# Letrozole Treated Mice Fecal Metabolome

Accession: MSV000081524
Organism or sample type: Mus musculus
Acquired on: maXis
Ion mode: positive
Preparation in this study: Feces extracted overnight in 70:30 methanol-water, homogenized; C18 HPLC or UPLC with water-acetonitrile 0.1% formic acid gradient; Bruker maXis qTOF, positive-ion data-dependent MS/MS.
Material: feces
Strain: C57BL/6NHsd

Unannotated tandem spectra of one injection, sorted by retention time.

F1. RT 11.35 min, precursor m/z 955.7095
strong (>30%): 101.0937 115.0738 117.0867 157.1182 175.1299 186.1227 233.1744 273.1861 291.2162 328.7531 563.3817 621.4138 679.4528 955.7060
medium (5-30%): 99.0781 159.1322 215.1416 279.7093 293.1951 300.2226 331.2221 360.2430 367.2727 407.3008 447.2893 500.3773 505.3351 732.5520

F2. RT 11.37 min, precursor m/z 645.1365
strong (>30%): 117.0871 157.1235 175.1292 233.1739 273.1852 389.2512 447.2911 503.3151 505.3366 563.3762 621.4197
medium (5-30%): 115.0718 157.0985 186.1190 197.1125 215.1423 251.1799 291.2154 302.2060 313.1955 351.2267 409.2664 438.2853 445.2734 448.2980 467.3105 564.3781 622.4328

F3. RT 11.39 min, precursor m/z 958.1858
strong (>30%): 157.1183 233.1726 958.1884
medium (5-30%): 99.0762 115.0692 117.0872 175.1297 215.1433 244.1638 262.1975 270.7077 273.1815 291.2168 299.7276 302.2023 331.2319 349.2596 357.7721 389.2551 505.3359 563.3835 621.4178 674.4998 679.4607 795.5576 853.5822 955.7093 956.2098

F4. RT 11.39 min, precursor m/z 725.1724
strong (>30%): 117.0871 157.1182 175.1299 233.1719 291.2187 389.2474 391.2257 449.2657 505.3387 507.3157 681.4354
medium (5-30%): 99.0750 115.0725 159.1338 176.1297 186.1207 255.1566 349.2577 375.2310 433.2756 438.2764 439.2693 447.2932 468.3017 593.3824 621.4153 623.3978 679.4562

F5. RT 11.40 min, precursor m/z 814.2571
strong (>30%): 117.0889 157.1193 175.1306 176.1335 233.1744
medium (5-30%): 87.0401 99.0747 115.0716 121.0982 133.0883 159.1324 177.1113 215.1613 226.9556 235.1550 273.1985 283.1706 291.2100 309.2223 341.2287 349.1814 349.2558 365.1358 447.2909 483.2928 643.4285 810.6040 811.5350

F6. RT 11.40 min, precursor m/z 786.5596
strong (>30%): 117.0872 157.1222 175.1291 337.0997 445.2277
medium (5-30%): 99.0760 102.0965 115.0699 184.0713 186.1206 209.1304 233.1713 235.1712 258.1733 270.9813 291.2108 345.7115 365.1456 410.7535 446.2357 496.8596 579.3716 609.3709 725.4897 741.1689 741.4944 753.4835 784.8506

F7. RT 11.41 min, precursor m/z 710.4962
strong (>30%): 365.1355 366.1384
medium (5-30%): 115.0719 117.0873 157.1207 175.1296 233.1716 505.3264 563.3774 621.4125 637.4086
weak (<5%): 347.2007 367.1374 389.2532 417.2552 447.2936 679.4622

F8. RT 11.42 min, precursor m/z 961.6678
strong (>30%): 175.1299 958.1871 958.6885 959.1920 959.6880 961.6614
medium (5-30%): 99.0755 117.0872 157.1173 215.1463 233.1691 273.1845 291.2170 302.2049 360.2453 389.2491 390.2503 447.3097 505.3363 534.3782 563.3853 621.4205 679.4667 680.4788 737.5029 738.5016 853.5945 957.6820

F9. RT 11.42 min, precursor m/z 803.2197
strong (>30%): 115.0715 117.0899 157.1183 175.1299 233.1719 291.2190
medium (5-30%): 99.0757 133.0826 158.1180 176.1305 177.1115 224.1655 234.1738 319.1681 341.2180 349.2547 362.9308 371.2223 407.3007 430.9137 444.3127 479.2830 487.3169 595.3726 605.8790 723.5053 767.5037 801.5731

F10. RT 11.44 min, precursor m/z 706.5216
strong (>30%): 365.1352
medium (5-30%): 117.0872 175.1308 233.1715 291.2167 366.1381
weak (<5%): 99.0774 157.1193 226.9489 679.4637

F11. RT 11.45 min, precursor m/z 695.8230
strong (>30%): 87.0417 115.0720 117.0878 157.1200 175.1311 226.9503 233.1766 477.3153
medium (5-30%): 99.0772 172.1038 186.1196 215.1614 255.1559 273.1844 361.2224 380.2472 419.2621 447.2912 453.3014 459.2764 465.3385 525.3004 535.3427 545.3683 563.3837 583.3947 621.4370 651.4323

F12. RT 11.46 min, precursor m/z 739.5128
strong (>30%): 115.0718 117.0878 157.1198 175.1302 186.1225 233.1716 291.2149 447.2888 505.3337 679.4603 725.4695
medium (5-30%): 99.0743 118.0901 151.0820 234.1719 273.1852 377.2100 432.2702 435.2595 448.2949 461.7957 551.3453 563.3815 609.3813 621.4157 667.4277 737.5073 739.5192

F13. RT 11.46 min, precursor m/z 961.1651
strong (>30%): 215.1411 233.1727 244.1628 958.1860 958.6899 959.1930 961.1627
medium (5-30%): 117.0863 157.1195 175.1290 186.1209 206.1373 273.1846 291.2199 302.2059 331.7284 389.2526 476.3272 505.3407 563.3765 564.3873 621.4219 622.4215 679.4531 737.5050 738.5018 795.5522 853.5800

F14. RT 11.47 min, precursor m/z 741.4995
strong (>30%): 99.0770 115.0717 117.0873 133.0825 157.1186 175.1294 267.1665 273.1829 291.2259 313.1977 319.1744 389.2517 432.2718 435.2573 438.2903 447.2918 467.3136 505.3371 563.3734 609.3773 621.4160 679.4614 725.4686 737.5012 738.5114 739.8474 741.5040
medium (5-30%): 331.2122

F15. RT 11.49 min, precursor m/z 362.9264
strong (>30%): 105.0294
medium (5-30%): 90.9747 106.0333 158.9628 163.0689 164.0763 361.1781
weak (<5%): 124.0439 161.0528

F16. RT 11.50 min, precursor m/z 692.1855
strong (>30%): 117.0873 157.1184 172.1055 175.1291 233.1729 291.2166 505.3338 621.4232 679.4692
medium (5-30%): 99.0768 115.0703 137.1017 197.1120 205.1422 226.9484 255.1555 273.1902 331.2059 361.2171 366.2320 407.2999 419.2688 477.3120 478.3065 563.3724 593.3886 651.4343 665.4374

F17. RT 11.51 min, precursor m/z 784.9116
strong (>30%): 99.0771 117.0877 157.1196 175.1296 226.9496 233.1735 291.2154 337.1017 445.2355
medium (5-30%): 87.0392 115.0704 118.0913 133.0816 215.1605 255.1547 338.1120 349.2584 446.2848 478.3178 579.3755 607.4094 637.4199 647.9510 667.4225 681.4445 682.4625 711.4440 755.4920

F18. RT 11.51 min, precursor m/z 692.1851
strong (>30%): 117.0865 175.1306 233.1716 273.1820 447.2894 505.3400 563.3749 621.4155
medium (5-30%): 115.0708 157.1229 234.1758 291.2168 349.2628 361.2187 375.2454 389.2511 419.2646 433.2849 453.7984 477.3073 482.3111 535.3443 561.3674 593.3999 646.4645 651.4390 679.4660 690.2018

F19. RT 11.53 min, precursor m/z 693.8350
strong (>30%): 117.0872 157.1164 175.1303 233.1723 291.2146 389.2494 447.2906
medium (5-30%): 99.0760 115.0710 172.1074 215.1427 215.1569 226.9486 255.1537 263.1835 273.1838 302.2001 349.2558 380.2466 395.2540 409.2669 419.2622 453.2904 477.3034 505.3294 535.3433 593.3814 679.4626

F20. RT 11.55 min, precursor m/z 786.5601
strong (>30%): 117.0874 157.1193 175.1308 233.1706
medium (5-30%): 87.0377 101.0930 115.0697 133.0838 158.1238 177.1098 191.1224 195.1157 215.1628 234.1752 244.1632 283.1782 290.7240 291.2204 349.2566 445.2336 541.3426 570.3656 621.4260 667.4257 679.4632 753.4878 783.5054 786.5611

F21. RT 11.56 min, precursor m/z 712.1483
strong (>30%): 99.0758 157.1187 186.1203 233.1729 337.1020 365.1301 366.1365 505.3319 621.4169 637.4141 712.1500
medium (5-30%): 117.0864 159.1367 175.1310 366.2274 367.1454 389.2484 405.2436 438.2845 447.2896 475.3022 504.3260 521.3386 533.3363 578.5078 579.3720 679.4617 695.4587

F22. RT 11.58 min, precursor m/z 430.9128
strong (>30%): 165.0886
medium (5-30%): 81.0681 90.9711 122.0658 131.0849 135.0755 135.1144 136.0838 137.0913 149.0933 150.0933 158.9621 164.0741 190.1357 191.1099 205.1183 219.1328 224.8707 226.9475 275.2248 344.2604
weak (<5%): 191.1391 197.1282 261.1827 276.2032 365.1351 374.3173 429.2307

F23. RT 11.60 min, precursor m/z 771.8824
strong (>30%): 115.0722 117.0860 157.1185 175.1308 233.1703
medium (5-30%): 99.0770 176.1338 197.1087 202.1156 223.1431 226.9475 291.2131 319.1683 350.2149 391.2574 407.2958 409.2657 430.9131 477.2977 515.3489 541.8356 709.4735 710.4840 737.5022 739.4774 740.5012 770.2408 771.8848

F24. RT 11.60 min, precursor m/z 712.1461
strong (>30%): 117.0872 175.1301 186.1189 233.1698 291.2145 365.1329 366.1382 405.2391 505.3328 563.3717 579.3666 621.4131 679.4564 712.1498
medium (5-30%): 115.0705 302.2016 337.1019 347.2043 359.2183 389.2459 409.7627 438.2878 445.2910 463.2812 619.3926 709.4714 710.1776 710.4705

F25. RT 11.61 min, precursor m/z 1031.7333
strong (>30%): 1031.7302
medium (5-30%): 99.0636 115.0722 157.1147 159.1321 175.1311 233.1680 264.1834 273.1863 277.2069 291.2133 302.2050 322.2159 389.3085 464.8453 466.7941 535.3759 732.5447 767.4954 812.4880 891.8097 960.6638 1024.7850 1028.7764 1029.1814 1029.2440 1029.7437 1029.7909

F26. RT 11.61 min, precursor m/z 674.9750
strong (>30%): 337.1014 365.1331
medium (5-30%): 117.0857 175.1310 226.9493
weak (<5%): 157.1184 233.1696

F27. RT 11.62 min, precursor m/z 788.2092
strong (>30%): 99.0752 115.0720 117.0869 157.1181 175.1306 233.1727 737.4979 788.2059
medium (5-30%): 159.1320 177.1122 186.1217 197.1116 215.1601 234.1762 291.2176 302.1960 337.1053 349.1821 389.2438 402.7540 447.2925 465.2693 505.3266 592.3782 697.4224 781.5273 783.5200 786.2259

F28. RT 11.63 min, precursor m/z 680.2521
strong (>30%): 337.1017 365.1330
medium (5-30%): 338.1064 366.1365
weak (<5%): 367.1384

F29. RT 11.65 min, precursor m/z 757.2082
strong (>30%): 115.0721 117.0891 157.1179 175.1294 177.1080 233.1713 445.2253
medium (5-30%): 99.0748 173.1161 195.1293 215.1652 226.9457 239.1483 267.1817 291.2115 347.2073 417.2474 447.2884 453.2876 482.3104 505.3364 548.3525 579.3624 591.8832 651.4233 695.4542 725.4649 753.4929

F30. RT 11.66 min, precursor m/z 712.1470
strong (>30%): 175.1325 365.1339 366.1386 712.1492
medium (5-30%): 115.0707 117.0874 133.0826 157.1189 186.1197 233.1688 291.2166 337.1035 347.1941 367.1426 405.2460 429.2820 447.2899 463.2859 475.3152 505.3283 524.8452 563.3818 576.4976 579.3693 621.4142 622.4106 695.4536 709.8314

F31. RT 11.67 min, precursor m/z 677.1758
strong (>30%): 337.1026 365.1335
medium (5-30%): 338.1046 366.1367

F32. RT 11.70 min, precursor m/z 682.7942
strong (>30%): 337.1018 365.1332 366.1350
medium (5-30%): 338.1054 367.1385 682.7971
weak (<5%): 117.0863 339.1121 389.2451

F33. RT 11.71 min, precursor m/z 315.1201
strong (>30%): 105.0282 149.0556
medium (5-30%): 77.0337 106.0345 148.0803 150.0609 161.0954 188.1144 190.0955 212.1065
weak (<5%): 195.0692

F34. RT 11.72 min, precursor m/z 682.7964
strong (>30%): 337.1024 365.1337 366.1367
medium (5-30%): 175.1290 338.1055 367.1401 682.7990
weak (<5%): 563.3708

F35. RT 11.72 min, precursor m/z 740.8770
strong (>30%): 117.0890 157.1199 175.1293 233.1716 291.2144 349.2592
medium (5-30%): 99.0765 100.0795 115.0709 133.0836 176.1358 189.1072 205.1401 215.1538 292.2221 391.2310 419.2537 449.2800 465.3400 474.7930 475.2990 507.3062 584.3995 679.4556 709.4688 734.5256 737.4904 738.5041

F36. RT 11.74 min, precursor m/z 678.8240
strong (>30%): 337.1024 365.1342
medium (5-30%): 338.1053 366.1380
weak (<5%): 175.1297

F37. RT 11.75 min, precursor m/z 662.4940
strong (>30%): 117.0866 157.1180 175.1293 233.1712 291.2139 389.2503 447.2921 505.3358 563.3739 621.4180
medium (5-30%): 108.0820 115.0723 186.1181 197.1118 215.1421 226.9479 264.1774 313.1986 331.2067 337.1057 390.2535 425.3212 448.2953 467.3134 496.3264 503.3141 506.3355 554.3689

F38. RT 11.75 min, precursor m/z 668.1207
strong (>30%): 117.0875 175.1299 215.1431 226.9483 233.1712 380.2438 390.2525 438.2875 505.3309 621.4211 668.1250
medium (5-30%): 157.1156 244.1660 273.1851 274.1859 331.2072 353.0771 371.2391 389.2482 409.2576 447.2852 467.3041 467.8004 496.3259 525.3497 563.3734 564.3773 619.4104

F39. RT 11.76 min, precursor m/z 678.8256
strong (>30%): 337.1040 365.1342
medium (5-30%): 175.1313 233.1727 338.1076 366.1386

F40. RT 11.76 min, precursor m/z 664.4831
strong (>30%): 117.0873 175.1296 233.1749 389.2486 438.2856 447.2921 505.3326 621.4193
medium (5-30%): 115.0736 157.1188 186.1183 215.1444 226.9461 231.1564 244.1656 291.2102 313.2008 331.2097 349.2536 351.2256 409.2626 448.2940 467.3117 496.3348 503.3146 506.3315 563.3759 622.4201

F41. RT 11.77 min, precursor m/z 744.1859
strong (>30%): 115.0720 117.0871 157.1185 175.1293 233.1712
medium (5-30%): 99.0777 186.1224 197.1127 206.1390 226.9537 244.1620 253.1606 273.1858 291.2111 391.2302 429.2762 453.7939 475.3032 491.3160 505.3337 507.3073 563.3679 620.4113 621.4230 651.4283 679.4639 737.4990 738.4986

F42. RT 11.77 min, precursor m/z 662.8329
strong (>30%): 117.0892 157.1187 175.1319 233.1730 447.2946 467.3064 505.3355 563.3791 621.4182
medium (5-30%): 115.0718 186.1205 197.1107 215.1617 244.1679 291.2128 292.2133 331.2355 347.2417 349.2654 351.2238 380.2403 389.2544 448.2995 496.3304 506.3395 562.3794 603.4075 622.4257

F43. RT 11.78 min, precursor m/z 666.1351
strong (>30%): 115.0705 117.0875 157.1188 175.1295 186.1220 215.1402 226.9472 233.1707 291.2126 380.2445 389.2479 447.2918 448.2913 467.3067 505.3324 563.3730 621.4169
medium (5-30%): 244.1649 273.1845 331.2095 351.2244 409.2645 409.7638 438.2810 467.8169 503.3138 525.3525 622.4240

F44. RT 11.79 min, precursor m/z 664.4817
strong (>30%): 115.0707 175.1309 233.1716 389.2510 447.2899 505.3323 563.3771 621.4152
medium (5-30%): 117.0875 157.1189 166.1218 176.1330 186.1226 215.1444 273.1842 313.2012 349.2561 379.2366 407.2990 409.2639 418.7908 438.2910 438.7913 506.3303 525.3513 561.3614 564.3694 622.4171

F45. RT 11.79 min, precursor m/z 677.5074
strong (>30%): 337.1020 365.1334
medium (5-30%): 175.1295 338.1074 366.1375

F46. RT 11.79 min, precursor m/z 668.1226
strong (>30%): 117.0861 157.1183 175.1305 233.1704 244.1647 313.1952 380.7439 389.2531 409.2626 409.7658 438.2839 447.2910 467.3082 505.3331 563.3752 621.4201 622.4188 668.1215
medium (5-30%): 158.1190 215.1430 273.1894 445.2662 467.8177 495.3154 496.3245 525.3494 561.3698 565.3745

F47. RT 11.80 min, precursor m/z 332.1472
strong (>30%): 105.0286 149.0563
medium (5-30%): 150.0609

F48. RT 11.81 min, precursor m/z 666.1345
strong (>30%): 115.0723 117.0869 157.1183 175.1301 233.1694 291.2131 389.2507 409.2659 447.2902 505.3325 506.3401 563.3768 621.4154
medium (5-30%): 176.1343 186.1188 215.1416 224.1699 244.1631 273.1849 351.2239 371.2395 380.2452 438.2926 448.2887 496.3285 496.8248 525.3466 561.3549

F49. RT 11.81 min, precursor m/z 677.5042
strong (>30%): 337.1020 365.1330
medium (5-30%): 233.1718 338.1077 366.1364
weak (<5%): 175.1296

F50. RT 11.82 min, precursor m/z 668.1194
strong (>30%): 186.1211 351.2210 389.2481 438.2844 447.2904 505.3296 563.3730 621.4168 668.1216
medium (5-30%): 115.0726 117.0849 157.1160 175.1294 215.1393 226.9494 233.1709 291.2093 351.7254 409.2674 429.2794 448.2895 467.3049 467.8122 496.3298 496.8263 503.3185 564.3791 622.4125

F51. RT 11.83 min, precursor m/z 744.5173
strong (>30%): 99.0761 117.0886 157.1184 175.1287 233.1718 291.2135 563.3696 679.4646
medium (5-30%): 115.0704 118.0892 133.0824 186.1239 197.1145 247.8252 253.1625 311.2061 331.2071 349.2548 381.2354 439.2812 449.2697 468.2947 504.3262 505.3305 565.3525 607.3929 737.5008 739.4841
